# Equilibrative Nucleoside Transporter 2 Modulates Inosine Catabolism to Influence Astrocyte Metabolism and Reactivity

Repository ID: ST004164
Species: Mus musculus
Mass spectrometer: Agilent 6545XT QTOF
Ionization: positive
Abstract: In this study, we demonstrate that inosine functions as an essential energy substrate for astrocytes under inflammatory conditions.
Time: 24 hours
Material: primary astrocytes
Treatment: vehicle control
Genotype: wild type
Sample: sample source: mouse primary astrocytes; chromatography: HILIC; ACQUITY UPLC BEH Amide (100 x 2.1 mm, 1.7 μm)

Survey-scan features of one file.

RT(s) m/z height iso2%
539 109.065 4.3e2 -
539 115.076 3.4e2 -
540 79.054 4.4e2 -
541 138.951 4.0e2 -
543 137.097 3.6e2 -
544 119.087 2.5e2 -
544 125.071 3.7e2 -
544 129.102 3.7e2 -
544 195.138 2.9e2 -
545 252.162 8.3e2 -
545 121.040 3.0e2 -
546 108.044 2.6e2 -
547 123.055 3.2e2 -
547 111.044 2.6e2 -
548 250.987 4.0e2 -
548 108.080 3.0e2 -
549 55.054 4.2e2 -
549 153.091 4.2e2 -
549 330.232 1.1e3 -
549 551.327 7.4e2 -
550 154.086 2.6e2 -
551 137.096 3.3e2 -
551 115.076 2.7e2 -
552 222.113 8.3e2 -
552 108.044 3.6e2 -
552 202.105 2.9e2 -
552 320.873 2.5e2 -
553 111.044 3.3e2 -
554 251.982 2.8e2 -
555 375.097 3.4e2 -
556 544.877 4.7e2 -
556 195.138 2.8e2 -
557 544.677 3.6e2 -
557 119.087 3.0e2 -
557 112.076 4.4e2 -
557 142.122 3.4e2 -
558 98.975 2.9e2 -
558 186.112 2.7e2 -
559 425.362 2.6e2 -
560 79.054 3.8e2 -
560 125.071 2.5e2 -
561 85.910 9.6e2 -
561 109.064 4.0e2 -
561 111.044 2.8e2 -
562 129.102 3.2e2 -
562 430.160 3.0e2 -
562 170.117 2.9e2 -
562 123.116 3.3e2 -
562 143.154 3.1e2 -
563 116.071 3.3e2 -
564 107.086 4.1e2 -
564 195.122 3.6e2 -
565 128.070 5.0e2 -
565 115.076 4.2e2 -
566 84.045 4.6e2 -
566 337.141 3.4e2 -
567 202.105 3.0e2 -
567 125.071 2.9e2 -
567 142.122 2.4e2 -
567 176.092 3.1e2 -
567 195.138 3.1e2 -
568 109.064 4.2e2 -
568 320.873 3.6e2 -
569 375.098 3.2e2 -
569 153.138 3.2e2 -
570 183.102 3.9e2 -
571 124.076 4.4e2 -
571 288.088 2.7e2 -
572 125.071 2.4e2 -
572 112.076 3.4e2 -
573 143.154 2.9e2 -
574 101.060 4.5e2 -
574 94.065 2.8e2 -
574 156.961 5.1e2 -
574 195.122 3.5e2 -
574 108.044 3.2e2 -
574 430.161 3.0e2 -
576 251.982 2.6e2 -
578 78.985 1.1e3 -
578 180.998 8.0e2 -
579 125.071 2.6e2 -
580 136.062 3.0e2 -
581 98.975 4.2e2 -
581 413.265 4.0e2 -
581 154.086 3.0e2 -
581 94.065 2.8e2 -
582 119.087 3.7e2 -
582 141.091 2.6e2 -
582 391.284 2.5e2 -
582 281.048 7.4e2 -
582 337.141 3.2e2 -
582 111.044 3.2e2 -
583 165.054 3.2e2 -
584 114.091 2.8e2 -
584 195.138 3.2e2 -
585 142.122 2.6e2 -
586 142.142 2.6e2 -
587 121.064 2.9e2 -
587 129.101 2.6e2 -
587 136.062 4.2e2 -
587 320.873 3.3e2 -
587 125.071 3.3e2 -
588 153.138 3.2e2 -
588 251.981 2.9e2 -
588 166.086 2.8e2 -
589 425.362 3.8e2 -
589 123.117 2.9e2 -
589 250.987 4.0e2 -
589 170.117 3.0e2 -
589 186.112 2.6e2 -
590 430.160 3.1e2 -
590 55.054 4.3e2 -
590 100.076 3.9e2 -
590 107.086 3.5e2 -
591 153.091 4.4e2 -
591 137.097 4.4e2 -
591 195.122 3.8e2 -
592 121.040 3.7e2 -
592 202.106 2.9e2 -
593 79.054 4.5e2 -
593 182.081 3.8e2 -
593 101.060 3.7e2 -
593 183.101 3.1e2 -
594 359.123 7.8e2 -
594 129.101 3.7e2 -
594 438.099 2.7e2 -
595 112.076 3.5e2 -
595 116.071 3.8e2 -
596 195.138 3.3e2 -
596 251.982 3.1e2 -
596 223.045 3.8e2 -
597 111.081 6.3e2 -
598 103.955 4.5e2 -
599 70.065 3.7e2 -
599 138.951 4.4e2 -
599 111.044 3.5e2 -
600 288.087 2.7e2 -
600 202.106 2.9e2 -
602 107.086 4.4e2 -
602 114.092 2.4e2 -
602 183.102 3.3e2 -
602 121.064 2.7e2 -
603 153.138 3.3e2 -
603 142.122 2.8e2 -
604 152.070 4.0e2 -
604 375.097 3.3e2 -
604 430.160 2.7e2 -
604 115.076 4.2e2 -
605 195.122 4.0e2 -
605 391.284 3.3e2 -
605 70.065 3.9e2 -
606 100.076 4.4e2 -
607 125.071 3.1e2 -
607 85.065 2.6e2 -
608 98.975 4.1e2 -
609 154.086 3.3e2 -
609 112.076 3.0e2 -
609 330.231 2.4e2 -
609 111.080 6.1e2 -
609 125.096 2.6e2 -
610 183.101 3.2e2 -
611 205.035 6.1e2 -
612 129.102 3.5e2 -
612 143.154 2.8e2 -
612 123.117 3.2e2 -
613 212.095 6.4e2 -
613 337.141 3.4e2 -
613 111.044 3.1e2 -
614 243.218 6.9e2 -
615 375.097 3.6e2 -
615 436.112 2.7e2 -
616 438.099 3.7e2 -
616 391.283 3.4e2 -
617 427.376 3.5e2 -
617 413.265 3.5e2 -
617 70.066 3.1e2 -
618 320.873 3.0e2 -
618 202.105 3.7e2 -
618 137.097 3.4e2 -
619 84.045 4.4e2 -
619 430.161 3.3e2 -
619 112.076 4.6e2 -
619 124.077 3.7e2 -
620 55.054 4.4e2 -
621 108.044 3.9e2 -
621 165.054 3.3e2 -
622 116.071 4.2e2 -
622 89.059 2.2e2 -
624 337.141 3.6e2 -
624 235.060 6.0e2 -
624 114.092 3.0e2 -
625 119.087 3.4e2 -
625 108.044 4.8e2 -
625 391.284 2.7e2 -
626 125.071 3.8e2 -
626 136.062 3.4e2 -
626 438.099 3.1e2 -
626 107.086 4.4e2 -
626 619.179 2.5e2 -
627 195.138 3.5e2 -
629 202.105 3.0e2 -
629 123.117 3.0e2 -
629 124.076 4.4e2 -
629 153.138 3.2e2 -
630 127.075 4.2e2 -
630 436.112 3.1e2 -
631 427.376 3.5e2 -
632 251.981 3.4e2 -
633 200.094 7.8e2 -
633 55.054 3.7e2 -
633 108.080 2.7e2 -
634 152.070 3.7e2 -
634 202.105 3.2e2 -
635 137.097 3.7e2 -
635 391.284 3.0e2 -
636 430.160 2.5e2 -
637 436.113 2.8e2 -
637 129.102 3.2e2 -
638 103.955 3.5e2 -
638 123.117 3.4e2 -
638 153.138 3.1e2 -
638 111.044 3.0e2 -
638 101.060 4.2e2 -
639 81.913 6.1e2 -
639 183.102 2.9e2 -
640 619.181 3.0e2 -
641 202.105 2.9e2 -
642 109.064 4.0e2 -
642 98.975 3.1e2 -
642 438.099 2.9e2 -
643 143.154 2.7e2 -
644 124.076 3.8e2 -
644 125.071 3.4e2 -
644 94.065 3.1e2 -
645 119.087 4.1e2 -
645 129.102 2.7e2 -
645 108.044 4.0e2 -
645 184.074 2.7e2 -
646 111.044 2.8e2 -
647 121.040 3.6e2 -
647 125.095 3.5e2 -
647 183.102 2.8e2 -
648 182.081 3.6e2 -
648 425.362 3.6e2 -
648 337.141 3.1e2 -
648 447.343 3.9e2 -
648 223.045 3.9e2 -
648 136.062 2.8e2 -
648 430.160 2.8e2 -
649 391.284 3.2e2 -
650 160.901 4.1e2 -
650 137.097 3.0e2 -
651 109.065 4.0e2 -
654 182.081 3.7e2 -
654 153.138 3.1e2 -
654 251.982 2.4e2 -
654 115.076 3.9e2 -
655 183.102 3.4e2 -
655 123.116 3.3e2 -
655 391.284 2.6e2 -
656 427.377 3.7e2 -
657 108.044 3.5e2 -
657 320.873 2.8e2 -
658 116.071 3.1e2 -
658 85.066 3.1e2 -
658 619.180 3.1e2 -
659 119.087 3.6e2 -
660 124.076 4.2e2 -
660 98.975 3.6e2 -
661 100.076 4.5e2 -
661 436.089 3.9e2 -
662 111.080 6.1e2 -
662 195.138 3.1e2 -
663 183.102 3.3e2 -
663 195.122 3.5e2 -
663 430.160 2.5e2 -
665 107.086 3.3e2 -
665 109.064 4.2e2 -
665 115.076 4.2e2 -
666 79.054 5.3e2 -
666 94.065 3.1e2 -
666 125.071 3.4e2 -
667 202.105 3.4e2 -
668 124.077 4.4e2 -
669 223.045 3.8e2 -
669 83.050 2.6e2 -
671 100.076 4.0e2 -
671 116.071 3.6e2 -
672 109.064 6.0e2 -
672 142.122 3.1e2 -
673 85.066 2.8e2 -
673 152.070 4.2e2 -
674 125.096 3.1e2 -
675 202.105 3.4e2 -
675 127.075 4.9e2 -
675 165.054 3.7e2 -
676 123.055 3.0e2 -
676 183.101 2.9e2 -
677 55.054 3.5e2 -
677 121.064 3.3e2 -
677 320.873 2.9e2 -
678 95.060 2.9e2 -
679 112.076 4.0e2 -
679 84.045 3.9e2 -
679 153.138 3.4e2 -
680 123.117 2.7e2 -
680 382.877 3.2e2 -
680 170.118 2.6e2 -
681 98.975 3.3e2 -
681 195.123 2.6e2 -
681 436.090 3.5e2 -
683 413.265 5.4e2 -
684 399.347 9.3e2 -
684 447.344 7.6e2 -
685 425.362 7.9e2 -
685 137.097 3.6e2 -
685 463.318 3.1e2 -
685 138.951 3.8e2 -
686 421.328 7.9e2 -
687 94.065 3.9e2 -
688 121.040 3.1e2 -
689 170.118 3.4e2 -
689 438.100 4.5e2 -
689 116.071 2.7e2 -
690 449.358 5.8e2 -
690 111.044 4.0e2 -
691 109.064 3.8e2 -
691 419.087 3.1e2 -
691 136.062 2.6e2 -
692 182.081 3.2e2 -
692 114.092 2.8e2 -
693 619.181 4.2e2 -
693 123.055 3.3e2 -
693 166.086 3.3e2 -
694 195.122 4.4e2 -
695 111.080 5.6e2 -
696 85.065 3.0e2 -
696 121.039 3.1e2 -
696 108.081 3.0e2 -
696 94.065 2.8e2 -
696 125.095 2.7e2 -
697 183.102 3.4e2 -
698 169.133 3.1e2 -
698 98.975 2.9e2 -
698 155.107 3.6e2 -
698 137.097 3.1e2 -
699 680.479 3.6e2 -
699 159.168 3.2e2 -
699 322.910 2.3e2 -
700 139.094 3.8e2 -
700 193.121 2.8e2 -
701 84.045 3.0e2 -
702 55.054 3.3e2 -
702 663.452 3.2e2 -
703 237.194 3.2e2 -
704 304.899 7.8e2 -
704 100.076 3.6e2 -
705 98.975 3.8e2 -
705 195.122 3.7e2 -
705 123.117 3.6e2 -
705 136.062 3.6e2 -
706 91.054 6.0e2 -
706 84.045 3.1e2 -
707 137.097 4.6e2 -
707 55.054 3.5e2 -
707 170.117 3.0e2 -
707 212.095 2.7e2 -
708 128.070 4.3e2 -
709 114.091 3.0e2 -
713 436.112 4.7e2 -
713 94.065 3.2e2 -
713 195.123 3.4e2 -
713 169.133 3.2e2 -
713 400.350 2.7e2 -
714 203.222 3.9e2 -
714 359.124 3.6e2 -
714 152.107 3.0e2 -
714 109.064 4.7e2 -
714 153.138 4.3e2 -
714 135.081 3.0e2 -
715 117.110 3.5e2 -
716 85.065 3.8e2 -
716 112.076 4.6e2 -
716 760.218 3.9e2 -
716 237.194 3.3e2 -
717 758.219 8.1e2 -
718 102.128 3.6e2 -
718 170.118 2.5e2 -
719 129.102 4.8e2 -
719 244.932 3.1e2 -
719 138.127 2.9e2 -
720 124.086 3.2e2 -
721 759.220 4.7e2 -
721 198.196 3.3e2 -
722 139.051 7.2e2 -
723 225.131 2.9e2 -
723 83.050 3.2e2 -
724 159.168 2.8e2 -
724 125.096 3.0e2 -
725 181.124 3.8e2 -
